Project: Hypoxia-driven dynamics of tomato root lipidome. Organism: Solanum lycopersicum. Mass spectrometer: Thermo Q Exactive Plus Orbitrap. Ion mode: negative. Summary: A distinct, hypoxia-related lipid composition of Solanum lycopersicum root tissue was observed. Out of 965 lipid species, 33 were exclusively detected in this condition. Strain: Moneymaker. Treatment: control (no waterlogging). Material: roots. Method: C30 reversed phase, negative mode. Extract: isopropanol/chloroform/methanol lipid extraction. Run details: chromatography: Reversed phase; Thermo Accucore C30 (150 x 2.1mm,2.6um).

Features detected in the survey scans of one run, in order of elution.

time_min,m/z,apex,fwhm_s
2.42,117.918,4.4e5,8
2.42,101.932,3.9e5,3
2.42,131.914,3.5e5,24
2.42,130.928,2.7e5,15
2.42,196.921,1.2e5,335
2.43,134.893,5.0e5,23
2.45,101.932,4.1e5,5
2.45,148.918,1.4e5,320
2.45,144.917,1.2e5,18
2.45,144.917,1.1e5,7
2.46,319.231,1.9e5,22
2.46,115.916,1.1e5,15
2.46,151.988,6.7e4,99
2.50,144.867,7.9e4,11
2.51,117.918,3.9e5,2
2.51,100.924,3.1e5,5
2.51,339.200,2.1e5,38
2.51,337.205,7.1e4,12
2.53,483.273,9.6e4,11
2.54,131.914,3.2e5,4
2.54,193.930,6.1e4,12
2.57,115.878,8.5e4,3
2.60,117.918,4.4e5,6
2.60,115.879,1.1e5,10
2.60,144.865,9.7e4,7
2.60,299.096,9.1e4,19
2.60,115.959,6.5e4,6
2.61,130.928,2.8e5,5
2.61,115.916,9.6e4,8
2.64,585.304,6.3e4,11
2.65,344.093,1.6e5,20
2.66,144.979,1.1e5,26
2.67,101.932,4.2e5,41
2.67,100.924,3.4e5,6
2.67,144.916,1.1e5,14
2.68,115.878,1.0e5,3
2.68,144.865,9.3e4,3
2.68,116.924,8.0e4,25
2.70,241.913,6.4e4,22
2.72,541.334,3.8e5,25
2.72,115.879,1.1e5,3
2.72,144.867,9.9e4,10
2.75,226.978,1.7e5,48
2.75,287.903,9.4e4,48
2.75,144.865,9.3e4,6
2.76,131.914,3.5e5,15
2.76,100.924,3.5e5,8
2.76,130.928,3.2e5,41
2.76,115.915,1.5e5,9
2.76,194.929,1.1e5,255
2.76,115.878,1.0e5,5
2.76,112.980,6.3e4,9
2.80,118.923,4.7e5,10
2.80,453.282,3.6e5,20
2.80,115.960,9.1e4,4
2.80,144.980,8.8e4,4
2.84,454.284,6.4e4,11
2.84,115.959,1.1e5,23
2.84,144.978,1.1e5,18
2.86,115.915,1.1e5,4
2.86,113.023,9.7e4,9
2.88,116.924,6.9e4,12
2.89,117.918,4.9e5,5
2.89,114.933,3.8e5,11
2.89,134.920,1.7e5,63
2.89,144.916,1.3e5,22
2.89,210.916,1.1e5,421
2.89,118.931,7.5e4,97
2.91,572.384,9.7e4,26
2.92,117.918,4.0e5,4
2.96,115.878,9.6e4,9
2.99,566.346,9.5e4,29
3.01,144.865,9.1e4,9
3.03,114.933,3.7e5,75
3.03,144.916,1.2e5,11
3.04,112.980,6.2e4,23
3.06,484.331,2.3e5,10
3.06,115.915,1.2e5,17
3.09,117.918,4.5e5,16
3.09,821.418,9.2e4,15
3.13,144.980,7.1e4,9
3.14,100.924,3.6e5,4
3.14,115.880,9.9e4,10
3.16,323.206,6.9e4,12
3.18,524.299,7.5e4,11
3.20,115.915,9.6e4,10
3.21,718.430,1.4e5,10
3.21,557.358,1.0e5,17
3.21,467.297,9.9e4,26
3.23,342.855,1.2e5,331
3.23,115.960,8.0e4,10
3.23,193.931,5.9e4,11
3.24,146.922,1.5e5,6
3.24,117.935,5.3e5,13
3.24,630.377,7.2e4,8
3.24,219.166,6.8e4,11
3.26,335.912,1.8e5,66
3.26,371.886,1.3e5,48
3.26,219.186,8.1e4,14
3.28,144.978,8.6e4,12
3.29,118.923,4.9e5,17
3.31,115.959,8.6e4,12
3.33,144.867,7.4e4,14
3.34,115.880,8.0e4,4
3.35,466.294,3.7e5,26
3.35,144.917,1.0e5,20
3.35,115.915,9.2e4,9
3.35,117.935,4.8e5,5
3.35,131.914,2.8e5,3
3.35,130.928,2.2e5,4
3.35,148.938,7.3e4,52
3.39,173.925,4.3e5,138
3.39,131.914,3.9e5,3
3.39,100.924,3.6e5,11
3.39,231.931,3.3e5,3
3.39,235.926,2.8e5,3
3.39,213.918,1.8e5,36
3.39,146.937,1.5e5,3
3.39,115.915,9.3e4,14
3.39,163.896,6.0e4,91
3.43,144.980,8.8e4,7
3.44,115.879,9.4e4,17
3.44,144.865,9.2e4,26
3.45,363.943,8.2e4,45
3.48,131.914,2.9e5,4
3.49,115.960,9.3e4,5
3.49,144.978,9.0e4,4
3.50,100.924,3.3e5,8
3.50,144.917,1.2e5,22
3.50,113.023,8.4e4,5
3.51,117.918,4.1e5,18
3.51,115.915,1.1e5,14
3.51,115.880,9.1e4,5
3.53,101.932,3.3e5,24
3.55,193.930,6.5e4,14
3.57,130.928,2.4e5,30
3.58,113.023,8.0e4,6
3.62,190.927,5.4e5,3
3.62,131.914,4.3e5,23
3.62,117.918,3.9e5,2
3.62,231.931,3.5e5,3
3.62,115.960,9.0e4,4
3.62,119.931,7.7e4,8
3.62,144.867,7.3e4,5
3.62,163.921,6.6e4,16
3.62,206.972,6.6e4,25
3.62,835.433,6.5e4,16
3.66,117.918,3.8e5,5
3.66,116.924,7.2e4,24
3.67,144.916,1.0e5,14
3.67,115.915,9.3e4,13
3.71,193.930,6.6e4,15
3.72,134.920,1.3e5,18
3.76,134.893,4.2e5,3
3.76,100.924,3.7e5,15
3.76,115.878,9.2e4,12
3.78,115.961,7.8e4,5
3.78,144.980,7.2e4,5
3.81,134.920,1.2e5,6
3.81,144.916,1.0e5,11
3.83,144.978,8.7e4,6
3.83,113.023,7.9e4,9
3.83,148.938,6.0e4,8
3.84,422.140,9.1e4,17
3.85,117.935,4.2e5,5
3.85,146.922,1.8e5,9
3.85,115.915,9.8e4,14
3.86,271.228,1.9e5,13
3.88,115.959,9.7e4,9
3.89,115.915,9.0e4,14
3.90,144.980,6.3e4,8
3.90,117.918,3.7e5,6
3.90,131.914,3.6e5,12
3.91,134.894,3.9e5,2
3.93,144.916,1.1e5,24
3.98,117.935,5.2e5,17
3.98,148.938,6.4e4,37
3.99,130.928,2.2e5,12
3.99,737.396,1.1e5,12
4.02,134.893,4.1e5,6
4.04,100.924,3.1e5,5
4.05,144.867,6.6e4,3
4.05,144.980,5.8e4,4
4.06,117.935,4.9e5,4
4.10,113.023,7.2e4,9
4.11,327.127,1.1e5,10
4.12,146.922,1.4e5,7
4.12,115.879,9.0e4,2
4.12,144.866,8.3e4,2
4.14,372.124,1.8e5,21
4.14,144.980,7.4e4,4
4.15,117.918,4.0e5,11
4.15,115.960,9.0e4,4
4.15,113.023,6.7e4,3
4.16,144.867,8.0e4,3
4.17,115.915,1.0e5,10
4.18,193.930,6.3e4,5
4.19,134.893,4.7e5,10
4.19,100.924,2.8e5,4
4.19,121.028,1.2e5,122
4.19,144.917,1.0e5,28
4.19,116.924,5.8e4,8
4.20,144.917,9.7e4,2
4.25,117.935,5.3e5,20
4.25,117.918,3.5e5,11
4.26,115.961,6.8e4,7
4.28,190.927,3.8e5,2
4.28,131.914,3.3e5,27
4.28,231.931,3.2e5,2
4.28,100.924,3.2e5,4
4.29,144.979,8.6e4,6
4.30,115.915,9.1e4,9
4.33,115.879,8.1e4,12
4.34,144.866,8.1e4,3
4.35,134.893,4.6e5,6
4.35,115.915,8.6e4,12
4.35,568.362,5.9e4,14
4.46,115.961,7.3e4,4
4.51,480.309,7.6e4,12
4.54,117.918,3.6e5,4
4.54,100.924,3.2e5,6
4.54,131.914,3.0e5,4
4.56,148.938,6.5e4,51
4.57,144.917,1.1e5,23
4.57,115.915,9.6e4,15
4.58,100.924,3.5e5,4
4.58,131.914,3.1e5,3
4.58,144.978,8.6e4,16
4.59,112.980,6.6e4,6
4.60,115.880,9.6e4,8
4.60,144.867,9.5e4,6
4.61,117.918,4.0e5,15
4.61,101.932,3.8e5,67
4.61,112.946,7.1e4,7
4.62,134.921,1.3e5,21
4.62,194.035,6.0e4,160
4.63,115.915,9.2e4,11
4.63,134.893,5.2e5,3
4.63,144.928,1.1e5,148
4.66,113.023,9.2e4,19
4.66,144.979,7.7e4,3
4.68,112.980,6.8e4,12
4.69,398.140,1.0e5,11
4.71,131.914,3.0e5,18
4.71,115.878,9.0e4,7
4.71,112.945,8.1e4,10
4.71,144.865,7.9e4,7
4.74,779.407,1.0e5,11
4.76,101.923,1.0e5,63
4.76,115.959,9.5e4,12
4.77,112.980,8.4e4,6
4.78,144.917,1.0e5,13
4.82,128.927,7.4e4,39
4.82,116.924,6.6e4,32
4.84,118.923,5.0e5,8
4.84,100.924,3.4e5,4
4.84,130.928,2.7e5,62
4.84,144.916,1.0e5,22
4.84,115.915,1.0e5,13
4.84,112.980,9.8e4,11
4.85,114.933,3.5e5,72
4.85,134.920,1.5e5,6
4.85,115.879,9.3e4,7
4.86,112.946,1.0e5,10
4.86,118.931,8.1e4,65
4.87,134.893,5.3e5,7
4.87,117.918,4.4e5,7
4.87,100.924,3.2e5,4
4.87,117.924,1.5e5,63
4.87,144.866,8.9e4,8
4.87,349.242,6.6e4,7
4.87,162.019,5.8e4,75
4.88,112.981,1.2e5,8
4.88,158.969,8.0e4,14
4.89,115.960,1.1e5,7
4.90,112.980,1.2e5,18
4.90,115.915,1.1e5,16
4.90,135.894,8.8e4,66
4.92,279.233,6.4e4,8
4.92,112.945,1.1e5,4
4.94,115.878,8.6e4,3
4.95,112.987,8.0e4,30
4.97,379.158,2.9e5,13
4.97,113.024,1.0e5,3
4.97,112.946,8.6e4,3
4.97,144.867,6.7e4,3
4.98,118.923,5.2e5,2
4.98,101.932,3.9e5,23
4.98,113.023,1.4e5,4
4.98,121.028,1.3e5,41
4.98,102.930,1.1e5,40
4.98,144.979,9.7e4,4
4.98,538.133,8.3e4,8
5.03,100.924,3.4e5,5
5.03,144.917,1.1e5,11
5.03,117.018,5.9e4,61
5.11,101.932,4.0e5,4
5.11,100.924,3.4e5,3
5.11,341.142,7.2e4,8
5.12,144.917,1.0e5,19
5.13,386.140,1.3e5,10
5.16,115.879,9.8e4,6
5.16,144.865,9.5e4,7
5.16,112.945,8.1e4,9
5.16,115.915,1.0e5,12
5.17,265.144,7.1e4,8
5.18,130.928,2.4e5,9
5.18,112.980,7.0e4,12
5.19,112.980,7.8e4,11
5.20,134.921,1.4e5,24
5.20,144.979,8.9e4,4
5.20,131.914,3.1e5,11
5.20,113.023,1.0e5,5
5.22,118.923,5.4e5,9
5.23,134.893,5.0e5,6
5.27,115.879,7.3e4,7
5.29,257.908,3.7e5,54
5.29,131.914,2.8e5,9
5.29,213.918,1.1e5,39
5.29,293.870,8.8e4,43
5.29,179.891,8.2e4,46
5.29,371.886,7.6e4,39
5.30,113.023,8.9e4,5
5.31,121.028,1.0e5,7
5.32,134.893,4.9e5,3
5.33,418.876,8.8e4,46
5.33,115.915,8.3e4,18
5.35,144.917,9.4e4,6
5.35,176.912,5.9e4,2
5.36,144.980,6.3e4,5
5.37,113.023,7.7e4,5
5.37,115.880,6.3e4,6
5.38,100.924,2.7e5,4
5.40,134.921,1.1e5,7
5.42,130.928,2.1e5,11
5.43,144.867,6.4e4,8
5.44,665.358,5.9e4,7
5.45,115.915,8.0e4,9
5.45,112.980,6.3e4,12
5.47,144.917,9.5e4,13
5.48,118.923,4.9e5,5
5.48,101.932,2.9e5,14
5.48,130.928,1.9e5,3
5.49,134.921,1.3e5,21
5.50,134.893,4.9e5,7
5.53,144.865,7.5e4,8
5.53,112.945,6.0e4,12
5.54,114.933,3.0e5,9
5.54,130.928,2.0e5,2
5.54,115.879,8.2e4,11
5.54,143.070,6.1e4,201
5.54,112.980,5.9e4,11
5.55,134.893,4.8e5,6
5.55,131.914,2.7e5,21
5.55,121.028,1.2e5,42
5.56,115.915,7.2e4,5
5.59,144.917,9.6e4,15
5.60,118.923,5.1e5,6
5.60,101.923,9.2e4,59
5.61,117.918,3.6e5,25
5.61,117.924,1.1e5,77
5.61,113.023,9.2e4,7
5.61,115.960,8.8e4,8
5.61,144.979,8.1e4,8
5.61,115.915,7.9e4,6
5.64,101.932,2.6e5,3
5.69,144.916,9.9e4,16
5.69,115.915,8.8e4,6
5.69,112.980,7.0e4,10
5.69,100.924,2.7e5,4
5.69,130.928,2.0e5,8
5.69,144.917,7.7e4,3
5.70,134.893,4.9e5,3
5.71,101.932,3.3e5,9
5.71,148.938,6.7e4,43
5.73,117.918,3.3e5,16
5.73,115.879,8.0e4,12
5.73,144.865,7.1e4,18
5.74,134.893,4.8e5,6
5.75,144.917,8.8e4,6
5.78,134.920,1.1e5,2
5.78,115.915,8.8e4,10
5.78,112.980,7.2e4,10
5.78,335.912,1.2e5,57
5.81,144.917,7.2e4,4
5.82,485.348,6.7e4,7
5.85,134.893,4.3e5,7
5.89,118.923,4.2e5,11
5.89,130.928,1.7e5,4
5.89,115.915,7.5e4,8
5.90,114.933,3.0e5,10
5.90,100.924,2.8e5,7
5.90,112.980,7.8e4,9
5.92,113.023,1.2e5,10
5.93,134.921,1.1e5,17
5.93,112.987,1.0e5,22
5.94,112.945,1.1e5,6
5.94,115.915,7.3e4,10
5.94,115.879,7.2e4,9
5.96,158.967,6.5e4,10
